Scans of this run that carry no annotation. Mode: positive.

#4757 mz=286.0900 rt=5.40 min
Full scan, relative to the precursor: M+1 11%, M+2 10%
strong (>30%): 46.9179 56.9658 77.9956 90.0534 94.9336 95.8683 98.9824 109.9971 114.0923 128.0040 136.0529 137.0531 155.0651 185.0287 192.9398 193.9210 194.0795 194.8046 195.1088 196.1821 196.9505 197.0807 201.8382 206.1678 209.0534 211.2230 214.9464 265.2089

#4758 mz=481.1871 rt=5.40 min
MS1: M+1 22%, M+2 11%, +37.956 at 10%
strong (>30%): 481.1886
medium (5-30%): 57.0730 66.9558 85.9861 132.0777 160.1177 222.8704 238.8683 251.0864 297.0543 297.7717 297.8979 298.2230 301.0351 301.3498 303.2826 305.2953 309.0762 316.1328 316.7729 329.3262 339.1666 340.0990 370.0460 384.1272 403.0234 421.0342 437.1643

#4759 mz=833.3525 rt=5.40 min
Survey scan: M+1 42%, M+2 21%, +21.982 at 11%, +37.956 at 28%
strong (>30%): 45.0227 76.9121 90.0334 121.1097 170.0478 281.1086 314.2541 321.0217 355.0509 356.0659 384.2980 432.8672 437.9757 439.9102 449.2889 481.1793 483.8558 512.2592 538.1160 573.2176 583.1526 598.4213 647.0013 648.1780 649.1336 671.3484 718.5785 727.2125

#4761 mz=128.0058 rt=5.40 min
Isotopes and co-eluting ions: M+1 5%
strong (>30%): 53.9931 55.0610 56.9657 59.0593 79.9890 82.0712
medium (5-30%): 40.9745 43.0319 45.9287 46.0335 47.9574 53.0391 56.0077 58.0485 61.0930 61.9660 63.0360 63.9644 65.9613 67.8835 72.0611 73.9837 74.9636 78.9878 82.9892 83.9792 84.0836 85.0788

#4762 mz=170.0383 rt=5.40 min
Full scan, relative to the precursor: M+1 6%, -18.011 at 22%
strong (>30%): 110.0721
medium (5-30%): 83.0635 93.0586 96.0555 124.0894 152.0851
weak (<5%): 54.0334 56.0487 58.0667 68.0527 81.0483 82.0547 84.0797 95.0485 97.0511 107.0616 109.0777 111.0844 128.0770

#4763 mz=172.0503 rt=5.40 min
strong (>30%): 40.9619
medium (5-30%): 44.0520 126.0430
weak (<5%): 83.0020 110.0795 111.0045 124.0894 130.0936 170.1246

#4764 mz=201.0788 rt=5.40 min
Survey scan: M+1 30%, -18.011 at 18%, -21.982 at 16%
strong (>30%): 44.0520 58.0699 98.9753 100.0239 112.0255
medium (5-30%): 70.0684 71.0861 81.9898 83.0033 119.0690 120.0863 128.0007 128.9644 130.8320 137.0578 140.0387 140.9131 141.0466 141.8925 142.0331 144.0855 146.9591 147.8754 152.9650 155.0527 155.9201 156.8093 157.0910

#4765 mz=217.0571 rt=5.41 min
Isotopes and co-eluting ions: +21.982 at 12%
strong (>30%): 56.9657 128.0054
medium (5-30%): 55.0568 70.0672 72.9610 74.0647 81.9999 97.9949 98.9753 109.9955 116.0701 146.0235
weak (<5%): 46.9284 83.0468 84.9608 105.1132 111.0459 113.0602 133.9106 155.0684 201.1218 207.0503

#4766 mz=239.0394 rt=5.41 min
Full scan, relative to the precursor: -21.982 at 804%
strong (>30%): 98.9767
medium (5-30%): 72.9490 116.0762 127.0833 128.0086 131.9597 136.0167 144.8896 145.1739 146.0235 146.8534 149.0260 150.8519 151.1402 151.9516 152.9407 155.8148 157.0224 157.8829 164.9568 165.0669 166.0723 167.0463 171.0902 174.9406 176.8866 177.8936 226.0220

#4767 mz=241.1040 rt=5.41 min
strong (>30%): 98.9781
medium (5-30%): 58.0656 84.0836 128.1120 196.1011

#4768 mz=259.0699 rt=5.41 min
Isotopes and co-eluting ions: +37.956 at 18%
strong (>30%): 56.9668 128.0038 152.0192 170.0257 241.1672
medium (5-30%): 44.0557 70.0719 80.9787 84.0823 86.0603 87.0605 92.0257 97.9935 98.9767 109.9984 112.0285 114.0756 119.9016 124.0111 129.0075 144.0973 151.0487 156.0869 172.0271 173.0443 183.0648 196.0913 218.0624

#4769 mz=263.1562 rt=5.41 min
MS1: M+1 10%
strong (>30%): 90.0573 132.0808
weak (<5%): 44.0510

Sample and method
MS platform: ABI Sciex 6600 TripleTOF
This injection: run type: pooled QC; treatment: quality control; sample source: MCF-7 cell; material: Breast cancer cells
Dataset: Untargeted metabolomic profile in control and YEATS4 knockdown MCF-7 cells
